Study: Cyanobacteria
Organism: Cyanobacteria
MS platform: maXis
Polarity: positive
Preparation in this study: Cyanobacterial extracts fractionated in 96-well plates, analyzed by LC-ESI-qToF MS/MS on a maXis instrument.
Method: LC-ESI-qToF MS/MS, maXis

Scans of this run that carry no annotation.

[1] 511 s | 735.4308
160.119:54
269.129:52
287.158:56
302.182:51
333.246:56
377.184:52
392.066:51
395.182:81
399.208:65
493.372:61
525.271:61
637.769:55
648.267:77
696.298:52
699.794:100
700.787:70
701.252:55
714.311:78
716.281:51
716.361:54
725.344:51
727.331:67

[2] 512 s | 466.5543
121.096:77
145.098:73
177.161:78
224.953:72
227.186:70
236.134:70
260.081:88
306.076:63
311.006:62
322.157:73
330.110:87
364.209:80
371.327:77
381.133:80
413.340:63
414.162:100
426.115:72
427.328:67
429.272:67
439.672:70
449.361:70
464.309:83

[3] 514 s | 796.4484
179.111:8
195.137:8
229.836:8
234.149:10
275.154:8
416.348:8
444.731:8
727.474:9
746.371:8
763.485:8
778.324:9
778.402:100
779.408:34
780.405:31
781.405:12
782.343:15
782.430:10
783.393:8
793.403:11
793.531:13
793.543:12
794.343:10

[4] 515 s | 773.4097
226.947:24
230.126:8
265.160:8
268.137:9
282.168:8
288.839:9
339.147:9
400.011:9
401.944:8
424.900:8
459.718:9
663.429:13
703.331:9
735.397:70
736.402:56
737.394:71
738.397:32
739.402:10
740.393:8
758.315:16
771.372:100
771.486:19

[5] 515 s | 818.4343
149.093:32
157.066:31
187.869:32
191.003:32
333.085:35
337.137:29
363.165:32
391.916:29
406.197:29
420.121:33
504.208:29
628.296:51
629.309:45
676.312:30
742.764:32
772.354:55
774.352:100
799.447:37
800.407:30
804.391:30
816.444:40
816.515:63

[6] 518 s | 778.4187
298.123:10
321.131:9
339.154:19
340.157:9
488.226:8
530.286:10
554.212:8
586.257:15
587.247:10
624.330:9
651.263:31
652.264:15
653.265:13
654.272:9
708.374:8
738.400:12
739.405:10
740.404:14
752.800:8
774.379:13
775.380:8
776.384:100

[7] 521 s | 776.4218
224.095:23
242.104:13
321.139:16
339.150:54
340.156:15
433.235:14
530.283:71
555.252:13
556.204:14
585.251:37
586.252:20
609.235:14
615.291:24
651.267:100
652.266:38
653.265:36
696.386:20
740.404:21
741.416:19
760.387:17
773.388:17
774.390:16

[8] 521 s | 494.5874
108.081:59
204.025:50
212.106:64
226.952:100
268.999:50
282.125:60
321.857:64
325.215:52
356.341:60
367.259:50
368.190:62
380.011:50
382.016:51
414.337:60
426.161:50
429.223:72
433.746:51
467.703:51
474.269:60
491.345:57
491.447:59
492.219:65

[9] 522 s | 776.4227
254.094:32
295.121:39
321.134:52
322.156:35
336.933:33
339.149:57
495.191:46
530.281:65
541.233:53
549.255:35
554.219:50
585.251:46
595.224:31
651.263:100
652.268:36
653.272:45
654.254:31
740.398:36
758.361:32
773.388:43
773.538:50
774.390:39

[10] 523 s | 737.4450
161.115:18
180.138:27
202.122:18
226.949:24
262.929:19
270.135:17
279.179:17
376.202:23
407.228:16
426.241:16
456.236:18
612.298:18
621.920:16
693.277:17
699.762:16
718.845:17
719.345:42
719.842:27
724.390:100
727.850:18
728.349:38
735.492:31

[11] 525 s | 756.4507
136.111:11
147.081:10
192.139:15
198.111:10
301.177:10
309.228:10
332.142:10
352.225:12
353.226:10
384.152:13
388.201:16
406.212:22
408.211:11
455.292:10
509.272:14
736.393:34
737.390:12
738.407:100
739.408:51
740.402:44
741.418:15
754.399:29

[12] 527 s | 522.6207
138.083:40
148.091:57
157.078:48
268.320:47
270.315:48
272.318:48
313.196:42
323.275:45
344.120:42
386.912:55
425.301:66
427.191:47
438.103:40
445.134:41
449.229:62
481.372:45
489.427:41
490.281:68
519.898:42
520.470:100
520.584:31

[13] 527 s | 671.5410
155.101:65
194.937:66
225.126:57
229.082:59
231.174:78
289.089:52
300.199:57
303.224:61
401.940:53
416.319:55
422.188:100
423.194:53
430.220:52
517.237:71
523.412:66
537.896:55
601.414:54
652.829:63
656.328:66
665.250:63
668.287:82
669.207:77

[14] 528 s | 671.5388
158.959:83
187.057:76
212.135:97
226.945:76
264.231:79
270.159:86
284.204:90
297.927:72
301.210:90
311.282:72
389.249:93
468.787:78
469.667:76
533.638:76
538.209:78
589.806:74
595.319:86
603.134:76
626.295:74
650.802:79
655.151:86
668.289:100

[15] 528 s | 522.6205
198.009:74
205.121:64
242.098:97
263.200:76
270.322:100
295.008:85
296.198:59
338.106:58
363.040:62
367.311:58
452.297:61
456.365:77
456.854:80
463.739:86
473.669:58
492.735:71
499.651:68
500.487:67
503.346:88
505.393:59
519.807:79
520.597:92

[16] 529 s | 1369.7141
184.102:9
223.987:8
313.093:9
338.168:10
369.232:9
473.254:11
495.269:12
630.316:9
696.329:16
698.317:10
699.404:10
957.338:9
1310.489:9
1349.627:12
1350.653:16
1351.643:30
1352.615:26
1353.616:16
1353.698:18
1354.621:11
1365.629:12
1367.642:100

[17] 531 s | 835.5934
73.923:25
147.114:26
153.129:24
164.145:24
190.124:30
283.121:24
289.116:25
305.098:26
356.152:29
415.247:34
568.370:100
569.376:50
624.787:28
634.811:24
653.770:35
704.123:26
786.295:24
814.947:24
816.421:29
819.401:24
833.184:27
833.896:24

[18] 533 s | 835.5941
82.890:13
145.098:16
152.104:13
209.044:13
226.946:15
227.954:12
270.155:12
276.099:13
320.048:12
352.806:14
415.182:13
415.247:19
429.266:19
431.190:12
526.312:15
568.370:100
569.375:41
570.365:17
571.419:12
700.325:13
707.237:12
832.395:17

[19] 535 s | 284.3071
97.100:46
108.093:51
109.099:60
116.104:55
122.114:46
139.114:100
144.136:45
145.941:51
149.129:42
156.891:51
167.016:55
172.169:45
173.799:58
193.863:44
204.998:51
208.817:61
225.111:44
237.202:44
243.880:49
245.893:59
265.251:64
268.303:48

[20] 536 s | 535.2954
169.083:21
239.155:24
328.189:22
432.175:31
433.199:38
434.250:44
435.250:53
436.260:29
447.214:31
448.214:28
451.810:21
461.236:22
463.299:36
473.227:20
489.691:22
503.332:21
506.222:50
507.274:100
507.803:23
508.276:50
523.690:21
533.247:21

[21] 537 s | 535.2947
181.157:23
285.056:24
315.178:29
330.208:23
419.179:24
420.223:27
434.251:32
434.462:25
435.253:41
436.263:71
447.216:80
448.209:39
449.266:24
489.259:23
502.390:26
506.244:27
507.270:100
508.268:33
517.271:28
532.168:27
533.257:27
533.367:23

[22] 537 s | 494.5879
142.088:66
157.123:43
215.009:50
220.938:53
226.948:43
243.083:52
244.242:44
246.103:43
288.921:58
294.929:42
306.272:48
314.221:43
348.787:53
437.188:100
451.248:47
454.747:44
469.184:61
485.191:46
488.208:49
491.505:54
492.264:44
492.565:53

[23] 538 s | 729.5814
123.044:65
143.143:79
149.068:67
162.099:61
165.118:71
202.124:64
242.925:67
287.103:61
317.188:81
318.121:64
332.824:65
355.157:65
394.169:100
413.234:72
425.896:64
514.124:65
569.409:63
625.280:75
683.302:69
692.369:85
720.782:63
727.456:92

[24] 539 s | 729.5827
136.086:31
166.087:27
173.089:28
198.138:35
220.926:28
277.182:30
307.125:28
332.657:28
362.922:32
365.334:33
404.654:35
445.310:30
457.880:35
538.763:30
604.527:35
689.335:29
692.272:40
713.317:35
714.315:33
724.784:29
725.344:29
727.457:100

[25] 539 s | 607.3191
256.141:37
354.299:33
404.128:27
428.179:27
437.333:27
460.235:95
461.228:45
462.238:34
473.262:27
477.263:27
489.290:29
502.248:30
517.278:29
533.253:100
534.258:91
535.273:93
536.275:35
550.268:27
572.276:30
596.747:39
604.437:27
605.340:27

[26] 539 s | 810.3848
133.106:36
197.975:33
321.147:32
338.150:33
353.112:49
522.160:40
605.234:40
622.933:35
649.240:100
650.248:38
652.265:33
682.813:31
685.228:78
686.224:32
687.217:38
688.225:56
738.394:50
739.393:46
774.370:99
775.378:56
776.378:66
788.892:33

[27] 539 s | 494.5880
109.101:76
204.096:81
212.164:73
220.932:61
242.283:65
259.112:81
270.317:71
285.147:66
286.314:60
288.921:100
301.853:63
352.253:74
368.043:60
386.255:92
413.364:66
425.137:73
430.298:77
442.781:68
464.406:61
473.167:71
476.715:79
480.363:73

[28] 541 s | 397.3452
106.046:58
119.085:65
125.933:54
139.028:46
173.131:47
185.010:52
205.209:49
206.946:46
216.087:46
243.021:51
278.146:60
286.326:47
310.167:51
313.048:52
313.203:48
350.338:44
354.022:44
357.147:44
377.348:82
394.220:100
395.232:57
395.360:57

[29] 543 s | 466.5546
147.119:53
184.889:78
200.098:59
214.250:67
217.165:47
235.150:67
242.277:97
332.951:59
360.175:61
398.806:50
402.087:53
425.194:50
429.432:49
436.260:58
445.365:51
450.753:64
452.424:53
463.281:100
463.341:57
463.763:66
464.055:57
464.285:51

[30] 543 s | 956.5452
147.119:17
166.135:16
220.930:16
226.947:17
260.941:18
288.914:24
370.258:18
383.050:16
397.237:18
412.244:21
460.217:16
485.358:16
579.211:24
615.307:16
645.945:19
651.260:100
651.325:21
652.268:58
653.267:34
865.783:18
920.526:39
939.227:16
